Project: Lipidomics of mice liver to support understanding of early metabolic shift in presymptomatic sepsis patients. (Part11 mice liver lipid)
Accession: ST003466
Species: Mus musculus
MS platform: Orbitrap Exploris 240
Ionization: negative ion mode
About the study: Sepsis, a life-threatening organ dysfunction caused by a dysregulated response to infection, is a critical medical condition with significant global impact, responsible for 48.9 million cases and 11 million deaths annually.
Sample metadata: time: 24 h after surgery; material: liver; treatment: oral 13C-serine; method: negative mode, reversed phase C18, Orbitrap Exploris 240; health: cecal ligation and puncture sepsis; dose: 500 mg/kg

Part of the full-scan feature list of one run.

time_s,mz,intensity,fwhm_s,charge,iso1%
398,421.226,3.6e5,6,1,22
401,206.973,8.7e6,30,1,5
401,815.554,3.4e5,7,1,77
402,221.025,1.4e6,31,1,9
403,249.978,1.6e6,3,1,4
403,235.926,6.5e5,3,-,-
403,239.949,5.9e5,3,-,-
403,1055.535,4.2e5,3,1,62
403,1041.487,4.0e5,4,1,59
403,1037.493,3.9e5,3,-,-
404,747.565,4.1e6,7,1,45
405,840.531,1.3e6,12,-,-
405,964.539,3.9e5,12,-,-
406,902.522,6.7e5,12,1,62
406,909.552,5.7e5,6,1,53
406,203.087,4.9e5,8,-,-
407,850.560,8.1e7,8,1,55
407,980.517,2.1e6,11,1,61
407,867.550,4.8e5,20,1,56
407,738.507,2.0e6,8,1,51
407,202.079,1.7e6,8,-,-
407,491.359,3.8e5,20,1,40
408,918.547,4.1e6,12,1,57
408,841.535,8.0e5,12,1,74
408,494.244,4.0e5,26,-,-
408,934.521,3.9e5,12,-,-
410,493.242,1.4e6,32,-,-
410,986.534,8.3e5,14,1,55
410,1048.504,8.3e5,14,1,59
410,346.018,5.9e5,27,1,16
410,908.518,3.5e5,15,-,-
411,893.155,4.4e5,11,1,89
412,1116.493,3.6e5,6,1,47
414,210.950,1.9e6,24,-,-
415,341.049,4.6e5,22,1,14
418,256.955,1.7e6,24,-,-
418,782.637,5.4e5,8,1,49
418,1074.521,3.4e5,11,1,68
419,299.002,7.7e5,24,-,-
419,1012.550,3.4e5,10,1,60
420,876.575,1.1e7,9,1,60
420,944.563,1.1e6,9,1,64
420,834.528,3.8e6,8,1,64
420,1006.533,6.0e5,9,1,69
420,866.546,3.7e5,9,-,-
421,856.510,4.0e5,8,1,56
425,219.845,4.6e5,20,-,-
428,304.914,6.8e5,21,-,-
428,887.193,6.5e5,6,1,75
428,242.943,3.7e5,20,-,-
430,776.544,1.5e6,9,1,47
432,953.536,1.2e6,7,1,54
432,1015.507,6.8e5,7,1,63
434,818.531,3.5e5,12,-,-
435,885.549,3.7e7,7,1,54
435,203.087,5.1e5,11,-,-
436,202.079,2.1e6,11,1,15
437,762.507,7.6e7,9,1,50
437,826.560,4.2e7,10,1,51
439,766.520,8.9e5,9,-,-
439,491.359,5.0e5,15,-,-
440,892.465,1.7e6,12,1,55
440,956.517,1.1e6,12,1,52
440,685.481,7.1e5,20,1,52
440,860.474,5.2e5,9,1,47
441,830.495,2.8e6,12,1,51
441,894.547,1.8e6,14,1,52
441,816.531,6.0e5,13,1,54
441,924.481,4.0e5,9,1,65
442,960.453,5.6e5,8,1,56
442,898.482,5.2e5,14,1,47
443,962.535,3.6e5,16,1,52
445,256.955,1.4e6,8,-,-
446,210.950,1.6e6,9,-,-
446,299.002,6.1e5,8,1,8
447,304.914,4.3e5,8,-,-
447,982.533,4.1e5,8,-,-
448,920.563,8.4e5,8,1,55
449,918.481,6.2e5,7,1,49
449,749.581,3.5e5,7,1,64
449,852.575,9.1e6,10,1,54
449,747.518,1.6e6,9,1,51
449,856.510,1.1e6,7,1,46
449,864.575,3.6e5,7,1,53
450,788.523,1.5e7,8,1,51
450,810.528,4.3e6,7,1,59
450,813.538,9.6e5,8,1,47
450,861.551,9.5e5,7,1,57
450,833.189,5.6e5,7,1,82
450,789.144,3.9e5,7,-,-
450,648.482,3.7e5,6,1,51
450,743.139,7.1e6,7,1,67
450,580.494,7.4e5,7,1,47
450,727.108,3.7e5,6,-,-
452,744.563,5.5e5,8,1,64
452,817.157,5.2e5,6,1,66
454,803.196,4.9e5,7,1,58
454,802.462,7.8e5,10,1,51
454,802.481,6.5e5,9,1,49
454,855.525,3.8e5,14,-,-
455,202.079,1.8e6,13,1,12
456,802.560,1.1e8,10,1,51
456,669.139,1.5e6,8,-,-
456,933.520,1.2e6,14,1,39
456,872.554,7.5e5,14,1,35
457,792.531,1.2e6,14,-,-
458,713.147,4.6e5,7,1,67
458,886.520,4.4e5,14,-,-
458,667.141,3.5e6,7,1,58
458,595.101,1.5e6,7,1,48
458,670.139,7.4e5,6,1,41
458,794.532,5.6e5,14,1,44
458,819.550,4.9e5,19,-,-
459,870.547,4.2e6,14,1,50
459,493.242,1.2e6,27,1,29
460,932.517,2.2e6,14,-,-
460,854.523,7.4e5,14,-,-
460,916.540,3.7e5,14,1,76
460,938.534,9.0e5,10,1,47
460,793.535,7.0e5,14,-,-
460,860.519,4.4e5,10,1,47
461,1000.505,8.3e5,10,1,61
461,607.328,3.6e5,12,-,-
461,207.976,3.4e5,26,-,-
462,346.018,5.7e5,55,-,-
463,206.973,6.6e6,26,-,-
463,221.025,1.1e6,24,-,-
467,818.547,4.0e5,12,-,-
468,896.563,1.2e6,12,1,63
468,1026.520,3.4e5,15,1,56
469,864.575,9.6e5,9,1,56
469,828.575,1.6e7,11,1,52
469,878.591,4.5e5,10,1,58
469,808.501,4.0e5,9,1,33
469,743.138,3.4e5,8,1,67
470,958.533,6.8e5,13,1,59
470,814.539,3.4e5,9,1,57
471,738.507,3.1e7,9,1,49
471,806.495,2.2e6,10,1,54
471,936.452,6.1e5,10,1,52
471,1478.024,4.5e5,7,1,88
473,868.465,1.3e6,10,1,52
473,874.482,5.5e5,10,1,58
481,1040.122,1.6e6,7,1,92
481,1032.091,1.4e6,7,1,73
481,1030.093,9.3e5,7,1,90
481,1050.151,8.0e5,9,1,92
482,1019.222,5.3e5,10,1,93
483,1021.197,6.7e6,9,1,88
483,951.234,5.7e6,10,1,89
483,313.078,2.1e6,10,1,24
483,239.060,1.4e6,10,-,-
483,941.205,1.3e6,9,1,90
483,223.028,9.4e5,10,-,-
483,968.223,7.9e5,10,1,86
483,962.468,5.3e5,11,1,52
483,900.498,4.6e5,11,-,-
484,852.575,1.9e6,14,1,55
484,1071.180,3.4e5,10,1,99
485,764.523,1.6e7,11,1,47
485,894.481,8.9e5,10,1,58
485,832.510,1.5e6,11,1,57
485,887.565,1.0e6,9,1,53
487,797.604,2.1e6,9,1,45
488,947.181,4.4e5,10,1,75
488,743.139,5.9e6,8,1,71
488,835.188,4.1e5,8,1,56
489,869.165,5.3e5,9,1,76
490,854.589,1.2e6,11,1,49
490,833.189,6.3e5,9,1,84
490,850.482,5.1e5,10,1,55
490,789.144,4.2e5,8,1,65
491,714.507,2.2e7,9,1,47
491,782.495,1.8e6,9,1,47
491,844.465,1.1e6,9,1,54
491,912.452,6.0e5,11,1,53
492,828.575,5.5e6,11,1,52
494,896.562,5.9e5,10,1,50
496,746.512,1.4e6,9,1,51
498,568.494,3.9e5,9,1,42
502,219.845,4.9e5,47,-,-
505,776.523,8.6e5,9,1,50
506,840.575,7.6e5,10,1,56
506,790.537,3.8e5,9,1,56
507,740.523,6.8e6,10,1,47
507,808.510,7.1e5,10,1,51
507,870.481,4.6e5,10,1,52
508,816.576,3.5e5,11,1,45
510,772.528,3.8e5,11,1,48
516,304.914,7.4e5,65,-,-
520,764.523,1.3e6,14,1,51
523,242.943,4.0e5,45,-,-
527,816.575,1.2e6,11,1,53
536,722.512,2.0e6,10,1,42
537,854.591,6.8e5,11,1,57
538,775.596,3.4e5,9,-,-
540,878.591,3.3e7,11,1,58
540,493.242,1.4e6,92,1,25
540,868.562,9.9e5,11,1,57
540,1014.565,7.8e5,12,1,63
540,930.554,5.1e5,12,1,61
540,895.582,3.5e5,12,-,-
540,946.578,3.1e6,11,1,57
540,202.079,9.2e5,12,-,-
540,1076.537,7.9e5,12,1,64
540,936.550,3.8e5,12,1,55
540,962.553,3.7e5,11,-,-
542,881.600,1.7e6,11,1,27
542,1008.548,1.7e6,11,1,55
542,817.158,3.6e5,9,1,81
544,752.523,1.2e6,9,1,44
545,748.528,6.7e5,15,1,47
547,766.539,3.6e5,11,-,-
548,778.560,3.2e6,11,1,48
548,904.607,5.2e5,11,1,61
548,846.547,3.9e5,9,1,48
554,242.943,3.6e5,20,-,-
557,219.845,4.5e5,15,-,-
560,341.049,5.1e5,34,1,13
560,854.591,3.9e5,10,1,55
561,210.950,1.8e6,49,-,-
562,256.955,1.6e6,51,-,-
562,299.002,8.5e5,47,-,-
565,804.576,3.2e7,12,1,50
565,872.563,3.1e6,13,1,51
565,934.533,1.6e6,13,-,-
565,794.547,9.8e5,13,1,51
565,856.538,5.6e5,13,1,48
565,941.553,4.1e5,14,-,-
565,1070.508,3.9e5,16,-,-
566,1003.524,4.8e5,15,1,43
566,862.534,4.7e5,15,1,47
567,935.536,8.5e5,13,-,-
567,874.569,5.6e5,13,1,28
567,728.523,3.5e5,11,1,52
568,940.549,8.2e5,14,-,-
568,821.565,3.4e5,14,-,-
569,1002.520,8.5e5,14,-,-
569,818.158,3.4e5,11,1,75
569,962.212,3.8e5,9,1,75
571,961.212,4.6e5,9,-,-
579,572.481,2.9e6,10,1,45
579,599.500,1.5e6,9,1,45
579,652.473,7.2e5,10,1,54
579,582.510,1.2e7,9,1,48
579,650.497,4.3e6,9,1,46
579,671.398,4.5e5,9,-,-
579,681.426,3.7e5,7,1,49
580,202.079,1.1e6,12,1,13
580,1052.536,5.5e5,16,1,63
583,922.578,2.4e6,14,1,54
583,990.566,5.0e5,16,-,-
583,854.591,3.2e7,11,1,56
583,790.539,2.6e7,10,1,53
583,858.526,1.7e6,13,1,58
583,984.549,1.4e6,13,1,53
583,844.562,7.5e5,14,1,55
583,906.556,4.2e5,12,-,-
584,920.496,9.9e5,12,1,53
586,988.484,4.0e5,14,1,64
587,926.514,3.9e5,15,-,-
588,803.105,4.6e5,9,1,71
589,816.554,5.3e5,10,1,54
590,880.606,1.6e6,11,1,55
594,304.914,6.8e5,15,1,7
596,242.943,3.7e5,13,-,-
597,219.845,4.9e5,12,-,-
598,341.049,4.4e5,16,1,14
603,766.539,7.3e5,11,1,53
605,1029.539,5.3e5,17,-,-
605,944.570,3.4e5,16,1,87
605,830.591,5.7e7,12,1,52
605,898.578,4.2e6,15,1,55
605,960.549,2.1e6,14,1,59
605,820.563,1.3e6,14,1,55
605,202.079,1.0e6,14,-,-
605,882.553,7.3e5,15,-,-
605,914.552,4.8e5,13,1,79
606,346.018,5.4e5,41,-,-
607,965.195,6.1e5,8,1,97
608,847.580,5.2e5,15,1,52
609,883.556,3.6e5,15,1,48
610,888.550,5.0e5,16,1,46
611,206.973,6.5e6,93,-,-
611,1028.536,9.4e5,18,-,-
611,966.565,8.5e5,17,1,56
611,716.523,8.4e5,16,1,49
611,221.025,1.2e6,29,-,-
615,856.606,1.1e6,13,1,53
615,299.002,8.2e5,37,1,8
618,341.049,4.3e5,14,-,-
620,219.845,5.8e5,9,-,-
620,221.842,3.7e5,11,-,-
620,249.978,3.6e5,3,-,-
626,743.139,9.2e5,9,1,66
626,880.520,4.2e5,14,-,-
626,900.520,3.9e5,12,-,-
627,835.529,2.4e6,13,1,36
627,965.488,6.5e5,15,-,-
627,903.517,6.1e5,14,1,34
627,850.500,4.6e5,14,-,-
627,1093.239,4.1e5,13,-,-
627,896.496,2.5e6,14,1,54
627,769.548,2.4e6,12,1,22
627,202.079,1.4e6,10,1,13
627,1124.170,4.4e5,12,-,-
628,766.539,6.0e7,12,1,51
628,1025.252,9.8e6,8,1,94
628,864.506,7.4e5,14,-,-
628,928.513,6.2e5,12,-,-
628,314.078,5.2e5,9,-,-
628,1026.450,3.8e5,16,-,-
628,834.526,4.4e6,14,-,-
628,223.028,1.6e6,10,-,-
628,1015.223,1.0e6,11,-,-
628,387.097,7.6e5,8,1,26
628,824.497,6.1e5,16,-,-
628,297.047,3.5e5,8,1,29
629,239.060,2.0e6,9,-,-
629,964.484,1.2e6,15,-,-
629,1016.224,1.1e6,10,-,-
629,1018.222,8.7e5,11,1,70
630,313.078,2.3e6,10,-,-
630,902.513,1.0e6,15,-,-
630,1042.242,9.8e5,11,1,88
630,1094.241,4.5e5,12,-,-
630,766.447,4.4e5,11,-,-
630,851.511,3.7e5,14,1,47
630,865.509,3.6e5,14,1,40
631,1115.141,4.4e5,14,-,-
632,1017.222,1.2e6,10,-,-
632,1116.140,4.9e5,14,1,82
632,1125.172,4.8e5,11,1,100
632,742.539,4.6e5,15,1,50
632,886.484,3.7e5,15,-,-
633,1114.140,4.3e5,14,-,-
633,1032.471,4.2e5,16,1,58
634,1095.216,1.5e6,16,1,92
635,792.554,1.8e6,11,1,53
644,249.978,4.2e5,3,1,9
644,235.926,3.5e5,3,-,-
654,742.539,1.0e7,11,1,48
654,872.496,7.1e5,11,1,51
654,940.483,4.0e5,12,-,-
654,878.513,3.7e5,13,1,49
654,880.606,4.8e5,12,1,55
654,221.842,3.6e5,134,-,-
656,810.526,1.1e6,12,1,52
656,856.606,2.6e6,13,1,54
656,299.002,5.9e5,35,-,-
658,219.845,5.4e5,154,-,-
659,750.544,3.9e5,10,1,47
660,774.544,4.8e5,11,1,52
703,844.607,4.2e5,14,1,54
705,768.554,7.6e5,12,1,52
713,750.544,4.9e5,13,1,50
724,780.554,4.0e5,13,1,57
751,900.594,4.4e5,16,1,52
751,341.049,3.8e5,177,-,-
751,1035.231,3.6e5,11,1,85
752,832.607,3.1e6,16,1,53
766,304.914,8.1e5,182,-,-
786,752.340,4.0e5,7,1,45
787,681.512,4.6e5,5,1,42
788,493.242,8.4e5,26,-,-
790,202.079,2.7e6,3,1,12
790,203.087,6.1e5,3,-,-
790,1220.218,4.0e5,4,1,70
791,1099.271,7.7e6,4,1,98
791,1169.235,5.0e6,4,1,102
791,1091.241,2.4e6,4,1,78
791,239.060,2.3e6,4,-,-
791,223.028,2.2e6,4,-,-
791,1089.242,2.0e6,4,1,90
791,858.622,1.5e6,5,1,55
791,1116.263,1.1e6,4,1,104
791,313.078,9.0e5,4,1,27
791,1167.258,9.0e5,5,1,108
791,1178.127,6.7e5,5,1,103
791,440.889,4.2e5,155,-,-
792,744.554,1.1e6,6,1,54
792,1180.128,1.1e6,5,1,83
792,1190.158,8.3e5,5,1,75
792,1188.159,6.8e5,5,1,87
792,387.097,3.6e5,3,1,33
792,965.195,1.4e6,4,1,91
792,875.144,4.2e5,4,-,-
792,876.144,3.9e5,4,-,-
792,877.143,3.7e5,4,1,58
794,662.573,3.7e5,4,1,57
797,794.570,1.3e6,4,1,55
797,967.194,5.4e5,3,-,-
797,607.328,3.6e5,24,-,-
803,1025.162,1.3e6,5,1,94
803,1011.200,3.8e5,8,1,93
804,778.575,3.7e5,5,1,57
805,802.575,4.3e5,4,1,46
809,965.195,1.6e6,4,-,-
809,967.194,1.5e6,4,1,63
809,1079.188,7.9e5,4,1,83
